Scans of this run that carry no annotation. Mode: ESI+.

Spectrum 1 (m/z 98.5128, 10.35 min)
96.0096 [1000] 87.0037 [562]
90.9456 [268] 97.0096 [261]
88.0078 [154] 80.9790 [137]
86.0092 [111] 88.0211 [108]

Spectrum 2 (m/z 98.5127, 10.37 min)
87.0055 [1000] 96.0107 [692]
97.0106 [287] 86.0064 [267]
90.9279 [142] 96.9481 [47]

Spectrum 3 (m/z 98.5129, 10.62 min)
87.0040 [1000] 96.0098 [622]
87.9478 [225] 97.0125 [167]
79.0006 [122] 86.0053 [90]
90.9476 [86]

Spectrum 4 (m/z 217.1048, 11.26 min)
217.1036 [1000] 175.9758 [231]
133.9278 [172] 203.9209 [129]
97.1005 [126] 149.0525 [114]
117.9722 [105] 85.0642 [92]
132.0492 [83] 92.9004 [77]

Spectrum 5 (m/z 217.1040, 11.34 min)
217.1034 [1000] 176.9684 [101]
194.9873 [98] 198.1828 [98]
171.9245 [85] 213.9653 [39]
213.9943 [39]

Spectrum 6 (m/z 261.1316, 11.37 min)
261.1309 [1000] 123.0804 [180]
147.1019 [139] 168.9830 [136]
157.8838 [120] 258.9839 [88]
181.0432 [79] 196.0807 [76]
190.8792 [57] 169.0501 [50]

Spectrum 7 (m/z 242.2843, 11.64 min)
242.2816 [1000] 173.0021 [113]
85.1007 [101] 119.0567 [88]
183.1692 [83] 226.1820 [58]
186.0713 [55]

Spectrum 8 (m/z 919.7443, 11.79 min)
283.2637 [1000] 311.2942 [996]
312.2972 [292] 284.2673 [181]

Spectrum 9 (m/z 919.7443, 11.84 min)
283.2629 [1000] 311.2939 [979]
312.2988 [207] 284.2673 [201]

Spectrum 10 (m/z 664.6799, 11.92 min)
523.6207 [1000] 522.6729 [603]
524.6247 [519] 523.6772 [323]
105.1029 [138] 662.7800 [110]
198.1904 [98] 268.3366 [98]
556.6053 [98] 454.4248 [94]

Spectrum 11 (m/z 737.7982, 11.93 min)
737.7955 [1000] 283.3403 [80]
284.3483 [51] 735.6499 [44]
117.1220 [40] 175.1890 [33]
309.3640 [26] 87.0683 [24]
228.1558 [21] 309.7552 [21]

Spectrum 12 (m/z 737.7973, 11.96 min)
737.7967 [1000] 117.1234 [117]
284.3451 [62] 175.1760 [59]
283.3454 [55] 87.0716 [31]
309.3613 [25] 184.1250 [20]
206.1971 [20] 313.3675 [20]

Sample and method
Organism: Homo sapiens
Acquired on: maXis
Preparation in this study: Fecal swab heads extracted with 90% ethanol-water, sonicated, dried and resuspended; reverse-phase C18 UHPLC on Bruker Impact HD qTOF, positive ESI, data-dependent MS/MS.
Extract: 90% ethanol-water
Material: feces (swab extract)
Data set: AMG Veg 500 09222016
